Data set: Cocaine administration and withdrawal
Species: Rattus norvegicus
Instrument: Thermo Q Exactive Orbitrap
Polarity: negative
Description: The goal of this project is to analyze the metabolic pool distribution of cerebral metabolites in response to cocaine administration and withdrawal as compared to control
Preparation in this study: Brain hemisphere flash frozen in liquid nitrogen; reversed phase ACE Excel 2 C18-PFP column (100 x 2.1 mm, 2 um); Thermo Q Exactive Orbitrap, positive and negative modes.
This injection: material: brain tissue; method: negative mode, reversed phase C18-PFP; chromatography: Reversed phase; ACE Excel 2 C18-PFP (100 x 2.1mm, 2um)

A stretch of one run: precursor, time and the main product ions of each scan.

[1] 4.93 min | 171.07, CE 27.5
**big peaks (> 33 %)** 171.02
**small peaks (≤ 8 %)** 127.15; 153.08

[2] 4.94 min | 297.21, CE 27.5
**big peaks (> 33 %)** 151.13; 225.10

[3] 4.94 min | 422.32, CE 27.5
**big peaks (> 33 %)** 316.08; 123.92
**mid-size peaks (8–33 %)** 256.02; 231.98; 202.99; 317.12
**small peaks (≤ 8 %)** 377.23; 314.32; 406.26; 257.11; 228.97

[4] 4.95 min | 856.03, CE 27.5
**big peaks (> 33 %)** 780.29; 841.76; 792.28; 721.77; 708.35; 793.64
**mid-size peaks (8–33 %)** 810.82; 707.36; 839.94; 811.69; 794.33; 838.39; 285.38; 795.12; 833.29; 577.27; 779.08; 391.35; 373.50; 736.62; 818.44; 825.59

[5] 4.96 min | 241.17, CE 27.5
**big peaks (> 33 %)** 127.07; 223.06
**mid-size peaks (8–33 %)** 113.06; 184.29; 197.14; 224.03; 185.13; 129.07
**small peaks (≤ 8 %)** 143.09; 195.08; 225.02; 208.61; 196.04; 128.11; 177.06; 110.99

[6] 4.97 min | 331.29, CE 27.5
**big peaks (> 33 %)** 313.22
**mid-size peaks (8–33 %)** 314.27
**small peaks (≤ 8 %)** 331.18

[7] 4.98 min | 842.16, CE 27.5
**big peaks (> 33 %)** 780.42; 721.50
**mid-size peaks (8–33 %)** 695.46; 722.40
**small peaks (≤ 8 %)** 765.41

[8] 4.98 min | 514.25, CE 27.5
**big peaks (> 33 %)** 514.29
**small peaks (≤ 8 %)** 496.36; 353.25; 371.31; 512.28; 354.33; 432.35; 497.38; 430.49; 495.49; 369.19; 351.34; 412.31; 370.47; 389.25; 451.42; 415.50; 388.48; 469.16; 402.24; 470.31; 450.46

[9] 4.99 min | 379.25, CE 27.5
**big peaks (> 33 %)** 236.21; 334.40; 142.99; 235.27; 360.32; 332.93
**mid-size peaks (8–33 %)** 310.90; 308.20; 207.16; 361.13; 344.45; 315.66; 335.38; 331.29; 340.15; 264.32; 259.18; 307.50; 337.52; 336.42; 342.82; 303.16

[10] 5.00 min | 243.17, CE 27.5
**big peaks (> 33 %)** 197.12
**mid-size peaks (8–33 %)** 225.14; 223.15; 224.17; 127.02; 207.05
**small peaks (≤ 8 %)** 243.11; 99.06; 198.23; 96.98

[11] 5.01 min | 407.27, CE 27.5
**big peaks (> 33 %)** 345.31; 343.23
**mid-size peaks (8–33 %)** 346.34; 344.27; 353.24; 327.27; 289.23; 371.31
**small peaks (≤ 8 %)** 325.20; 251.29; 389.35; 354.22

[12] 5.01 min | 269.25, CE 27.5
**big peaks (> 33 %)** 251.15; 169.04
**mid-size peaks (8–33 %)** 197.09; 252.27
**small peaks (≤ 8 %)** 171.09; 223.20

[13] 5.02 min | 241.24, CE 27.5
**big peaks (> 33 %)** 223.11
**mid-size peaks (8–33 %)** 157.03; 197.18; 224.13; 82.98
**small peaks (≤ 8 %)** 139.06

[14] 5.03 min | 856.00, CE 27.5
**big peaks (> 33 %)** 447.14
**mid-size peaks (8–33 %)** 844.27; 780.42; 792.50; 843.29; 766.26; 841.63; 407.32; 793.39
**small peaks (≤ 8 %)** 512.16; 409.16; 823.37; 707.49; 504.70; 794.51; 426.30; 838.69; 445.40; 811.36; 408.22; 812.42; 708.28

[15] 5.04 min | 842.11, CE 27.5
**big peaks (> 33 %)** 780.41; 721.39
**mid-size peaks (8–33 %)** 695.47; 722.46
**small peaks (≤ 8 %)** 765.40

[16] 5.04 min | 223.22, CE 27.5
**big peaks (> 33 %)** 141.06
**mid-size peaks (8–33 %)** 95.98; 123.92; 205.16
**small peaks (≤ 8 %)** 223.14; 195.12

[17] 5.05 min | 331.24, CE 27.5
**big peaks (> 33 %)** 313.23
**mid-size peaks (8–33 %)** 314.33
**small peaks (≤ 8 %)** 331.26

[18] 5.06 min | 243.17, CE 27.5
**big peaks (> 33 %)** 197.09
**mid-size peaks (8–33 %)** 141.07; 225.16; 223.10
**small peaks (≤ 8 %)** 207.10; 198.14

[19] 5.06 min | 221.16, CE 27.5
**big peaks (> 33 %)** 177.13
**mid-size peaks (8–33 %)** 203.08
**small peaks (≤ 8 %)** 123.05

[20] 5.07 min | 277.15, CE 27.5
**big peaks (> 33 %)** 233.13; 205.12

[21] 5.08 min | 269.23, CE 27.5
**big peaks (> 33 %)** 251.18; 157.05; 141.00; 225.15
**mid-size peaks (8–33 %)** 252.27; 138.99; 127.16
**small peaks (≤ 8 %)** 154.97; 226.22; 223.25

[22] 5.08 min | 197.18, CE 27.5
**big peaks (> 33 %)** 197.06
**mid-size peaks (8–33 %)** 179.13
**small peaks (≤ 8 %)** 153.07; 152.16; 180.08; 164.91

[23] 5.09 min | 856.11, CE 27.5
**big peaks (> 33 %)** 780.48
**mid-size peaks (8–33 %)** 721.27; 792.39; 794.51; 695.24; 793.41
**small peaks (≤ 8 %)** 707.44; 551.24; 778.23; 708.61; 690.93

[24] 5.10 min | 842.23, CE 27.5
**big peaks (> 33 %)** 780.41; 721.52
**mid-size peaks (8–33 %)** 695.44; 722.44
**small peaks (≤ 8 %)** 765.37

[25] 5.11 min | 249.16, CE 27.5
**big peaks (> 33 %)** 205.09
**mid-size peaks (8–33 %)** 206.12

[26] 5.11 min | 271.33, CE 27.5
**big peaks (> 33 %)** 253.19; 225.14
**mid-size peaks (8–33 %)** 254.18; 141.06; 226.21

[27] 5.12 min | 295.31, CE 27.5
**big peaks (> 33 %)** 277.21; 185.02
**mid-size peaks (8–33 %)** 207.27; 235.12; 251.23; 278.26; 183.16; 276.44; 195.13; 209.14; 179.14; 292.20; 197.12
**small peaks (≤ 8 %)** 236.23; 237.29; 186.15; 231.11; 171.00; 208.18

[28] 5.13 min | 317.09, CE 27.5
**big peaks (> 33 %)** 273.17

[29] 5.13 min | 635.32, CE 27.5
**big peaks (> 33 %)** 407.27
**mid-size peaks (8–33 %)** 481.23; 408.30; 543.25
**small peaks (≤ 8 %)** 463.24; 307.00; 245.12

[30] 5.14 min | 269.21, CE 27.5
**big peaks (> 33 %)** 225.21
**mid-size peaks (8–33 %)** 251.27; 226.28; 127.00; 111.05; 155.17
**small peaks (≤ 8 %)** 250.44; 157.05
